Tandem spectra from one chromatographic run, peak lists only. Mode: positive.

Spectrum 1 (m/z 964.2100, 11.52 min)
(309.079,13)|(344.205,5)|(445.118,6)|(566.502,5)|(637.121,7)|(646.153,11)|(675.457,6)|(678.457,21)|(681.432,13)|(776.455,4)|(783.030,5)|(797.517,14)|(817.325,6)|(852.282,7)|(883.198,15)|(890.250,7)|(891.070,5)|(901.237,10)|(904.668,11)|(916.997,12)|(919.197,7)|(921.532,9)|(927.176,30)|(932.279,17)|(936.697,8)|(945.479,100)|(946.538,6)|(954.253,9)

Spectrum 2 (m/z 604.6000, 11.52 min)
(302.145,3)|(449.195,2)|(458.207,3)|(463.157,2)|(476.134,3)|(498.226,3)|(504.970,3)|(524.284,4)|(525.239,3)|(540.198,4)|(542.126,6)|(543.102,9)|(544.319,3)|(551.050,5)|(558.174,5)|(558.931,5)|(560.096,12)|(561.242,9)|(567.188,3)|(567.996,11)|(568.637,6)|(569.175,7)|(576.863,2)|(585.573,5)|(586.119,100)|(587.204,45)|(594.832,4)|(595.620,6)

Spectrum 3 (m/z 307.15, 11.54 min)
(132.034,7)|(133.059,3)|(166.019,34)|(167.097,2)|(180.067,15)|(200.233,4)|(201.223,8)|(205.127,3)|(219.173,3)|(233.160,4)|(235.254,2)|(243.132,6)|(245.130,6)|(246.033,3)|(247.124,6)|(252.962,3)|(260.189,4)|(261.070,14)|(262.086,7)|(263.082,9)|(269.985,3)|(271.063,13)|(275.191,5)|(279.228,3)|(279.934,3)|(288.229,16)|(289.023,100)|(289.991,9)

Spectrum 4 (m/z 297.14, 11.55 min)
(215.101,3)|(216.111,2)|(222.147,2)|(223.108,3)|(232.951,2)|(235.284,2)|(237.060,7)|(240.984,2)|(243.174,5)|(251.048,20)|(252.198,4)|(253.007,8)|(254.084,4)|(261.147,9)|(268.164,3)|(269.162,6)|(278.268,15)|(279.054,100)|(280.080,11)|(288.323,2)

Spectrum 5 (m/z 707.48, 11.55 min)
(387.390,4)|(427.454,4)|(465.217,5)|(516.109,5)|(561.243,4)|(576.265,5)|(579.401,6)|(580.390,3)|(587.947,4)|(595.433,4)|(613.447,4)|(627.733,4)|(645.036,5)|(661.358,9)|(662.454,6)|(663.085,14)|(663.635,6)|(664.262,4)|(671.438,10)|(672.243,4)|(675.207,10)|(676.900,4)|(680.025,4)|(683.784,4)|(689.043,100)|(690.127,20)|(690.717,5)|(698.750,5)

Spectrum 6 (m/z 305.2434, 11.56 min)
(113.997,5)|(131.923,61)|(180.166,3)|(200.124,100)|(243.241,3)|(245.068,4)|(258.977,6)|(260.159,2)|(261.155,4)|(269.124,4)|(287.064,39)|(288.115,8)

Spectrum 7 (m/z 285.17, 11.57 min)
(151.089,2)|(161.076,3)|(169.206,2)|(179.195,3)|(195.227,3)|(203.220,2)|(207.195,12)|(208.991,4)|(215.115,2)|(221.184,3)|(225.049,10)|(229.138,2)|(239.159,17)|(240.023,4)|(241.088,7)|(242.005,6)|(243.099,5)|(249.018,16)|(253.126,7)|(257.020,10)|(266.282,5)|(267.043,100)|(268.072,7)

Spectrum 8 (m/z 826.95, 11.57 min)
(464.414,9)|(554.280,7)|(637.058,7)|(676.133,5)|(691.001,7)|(693.273,6)|(695.370,8)|(698.188,5)|(706.579,5)|(708.372,16)|(710.317,6)|(721.314,9)|(749.190,14)|(764.547,8)|(766.305,7)|(772.446,6)|(776.531,5)|(781.358,5)|(782.298,34)|(789.027,6)|(789.914,17)|(790.754,10)|(791.398,7)|(794.080,10)|(795.326,6)|(804.741,8)|(808.310,100)|(809.279,82)

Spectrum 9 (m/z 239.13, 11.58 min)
(109.078,8)|(126.933,2)|(132.860,3)|(151.119,3)|(153.032,3)|(165.022,2)|(175.135,3)|(176.896,3)|(179.025,13)|(181.073,3)|(192.998,11)|(195.057,3)|(197.119,8)|(203.161,6)|(211.081,7)|(216.191,2)|(221.061,100)|(221.977,5)|(232.898,2)

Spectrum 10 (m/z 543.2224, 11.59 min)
(335.070,91)|(352.069,100)|(398.254,3)|(437.108,3)|(445.116,5)|(454.009,4)|(463.171,3)|(466.156,5)|(470.341,2)|(478.430,3)|(483.135,11)|(484.121,3)|(495.897,3)|(496.801,4)|(498.191,55)|(499.101,6)|(502.011,3)|(503.510,2)|(506.340,3)|(507.063,12)|(508.131,6)|(509.178,8)|(511.135,4)|(515.155,5)|(524.177,30)|(525.210,74)|(526.109,88)|(527.107,3)

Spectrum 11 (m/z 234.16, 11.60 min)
(97.974,2)|(100.004,4)|(112.121,3)|(124.022,5)|(137.985,25)|(140.047,3)|(150.127,3)|(152.067,3)|(154.090,3)|(162.000,3)|(164.045,11)|(164.907,17)|(166.028,100)|(174.850,8)|(178.016,14)|(186.946,3)|(188.184,7)|(190.062,4)|(191.113,3)|(192.127,25)|(206.162,21)|(216.031,80)|(217.140,12)

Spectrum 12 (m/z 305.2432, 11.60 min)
(114.073,2)|(131.938,35)|(133.003,5)|(138.096,2)|(180.070,100)|(200.170,47)|(201.063,16)|(260.103,3)|(261.028,6)|(262.169,4)|(270.179,3)|(274.103,4)|(288.069,36)|(288.969,13)

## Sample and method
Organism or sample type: Spheciospongia vesparium
Instrument: 7T LTQ FT Ultra, Thermo Fisher Scientific
Study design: Dissolved organic matter in reef seawater was profiled to test how sponge metabolism changes its composition. Seawater entering (inhalant) and exiting (exhalent) two Caribbean sponge species was compared with off reef seawater.
Setting: near-shore hard bottom reef
Material: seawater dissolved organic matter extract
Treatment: exhalent seawater
Method: reverse phase LC, positive ESI, FT-ICR
Study: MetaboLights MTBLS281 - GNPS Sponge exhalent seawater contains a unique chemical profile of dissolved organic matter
